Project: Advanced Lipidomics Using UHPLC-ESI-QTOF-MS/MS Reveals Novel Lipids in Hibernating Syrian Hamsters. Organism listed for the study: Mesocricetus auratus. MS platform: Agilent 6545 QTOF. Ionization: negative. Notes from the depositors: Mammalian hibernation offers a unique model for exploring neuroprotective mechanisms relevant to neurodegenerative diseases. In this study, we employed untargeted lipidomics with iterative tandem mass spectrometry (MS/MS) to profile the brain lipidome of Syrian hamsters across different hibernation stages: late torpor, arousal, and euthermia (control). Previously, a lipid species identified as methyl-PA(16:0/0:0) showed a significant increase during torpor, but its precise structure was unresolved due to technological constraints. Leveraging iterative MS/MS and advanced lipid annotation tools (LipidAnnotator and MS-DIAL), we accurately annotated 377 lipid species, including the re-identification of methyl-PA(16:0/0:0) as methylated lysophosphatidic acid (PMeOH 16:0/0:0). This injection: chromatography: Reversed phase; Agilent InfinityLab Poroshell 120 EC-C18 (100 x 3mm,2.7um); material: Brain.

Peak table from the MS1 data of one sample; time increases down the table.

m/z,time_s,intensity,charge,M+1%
782.569,616,1.0e3,-,-
643.526,616,9.4e2,-,-
265.147,616,8.1e2,-,-
870.627,616,7.6e2,-,-
640.551,616,7.5e2,-,-
180.939,616,5.9e2,-,-
803.628,617,8.5e2,-,-
580.530,618,8.9e2,-,-
627.530,619,6.1e2,-,-
389.291,620,6.5e2,-,-
624.556,620,1.7e3,1,44
824.616,620,6.5e2,1,75
770.569,620,7.6e2,-,-
156.943,621,6.0e2,-,-
776.580,622,1.1e3,1,58
806.591,622,1.4e3,1,64
347.011,623,1.5e3,-,-
182.970,624,8.0e2,-,-
110.007,624,7.1e2,-,-
101.967,625,9.0e2,-,-
511.017,625,1.3e3,-,-
695.545,626,7.2e2,-,-
675.021,627,5.9e2,-,-
352.998,627,5.9e2,-,-
143.991,627,8.1e2,-,-
305.022,628,1.4e3,-,-
183.004,628,7.6e2,-,-
146.967,628,1.0e3,-,-
782.614,628,7.3e2,-,-
176.949,630,6.6e2,-,-
790.576,630,2.5e3,-,-
797.588,630,6.9e2,-,-
593.019,631,9.9e2,-,-
793.551,631,8.0e2,-,-
791.579,631,8.6e2,-,-
469.291,631,5.9e2,-,-
765.528,631,1.0e3,-,-
815.567,632,8.7e2,1,35
796.585,632,1.2e3,-,-
792.549,632,1.6e3,-,-
410.408,632,6.5e2,-,-
997.012,633,8.4e2,-,-
962.620,633,1.4e3,1,65
170.833,633,7.3e2,-,-
800.624,633,1.1e3,-,-
409.404,634,1.7e3,-,-
387.025,635,2.0e3,-,-
988.634,635,8.7e2,-,-
468.281,637,1.4e3,-,-
158.938,638,6.2e2,-,-
636.556,638,2.4e3,-,-
639.531,639,8.6e2,-,-
637.560,640,1.1e3,-,-
715.973,641,1.0e3,-,-
65.002,641,6.9e2,-,-
167.976,642,7.8e2,-,-
832.606,643,2.8e3,-,-
915.614,643,6.0e2,-,-
802.595,643,6.9e2,-,-
116.972,643,6.0e2,-,-
779.599,644,6.6e2,-,-
833.610,644,1.5e3,-,-
889.626,644,9.4e2,-,-
1006.009,645,7.3e2,-,-
750.543,645,1.5e3,-,-
914.611,645,8.5e2,-,-
228.938,645,7.5e2,-,-
755.563,645,6.2e2,-,-
778.595,646,1.6e3,-,-
674.512,646,1.0e3,-,-
891.595,646,8.8e2,-,-
751.546,646,8.8e2,-,-
429.014,646,8.7e2,-,-
469.027,646,1.5e3,-,-
102.965,646,7.0e2,-,-
791.544,650,1.1e3,-,-
816.591,650,3.2e3,-,-
89.024,650,6.8e2,-,-
149.979,650,1.5e3,-,-
517.297,650,6.9e2,-,-
869.559,651,6.5e2,-,-
841.582,651,6.1e2,-,-
818.564,652,1.7e3,1,50
857.549,652,1.1e3,-,-
147.004,653,1.2e3,-,-
856.546,653,2.3e3,-,-
168.972,653,2.2e3,-,-
817.594,654,1.1e3,-,-
938.549,654,8.3e2,-,-
499.451,654,6.9e2,-,-
110.007,656,6.9e2,-,-
918.633,656,1.4e3,1,60
974.620,656,8.7e2,-,-
982.994,658,1.6e3,-,-
116.972,660,6.1e2,-,-
941.003,660,2.4e3,1,21
120.039,662,6.2e2,-,-
96.960,662,6.0e2,-,-
145.050,663,6.0e2,-,-
99.925,664,2.3e3,-,-
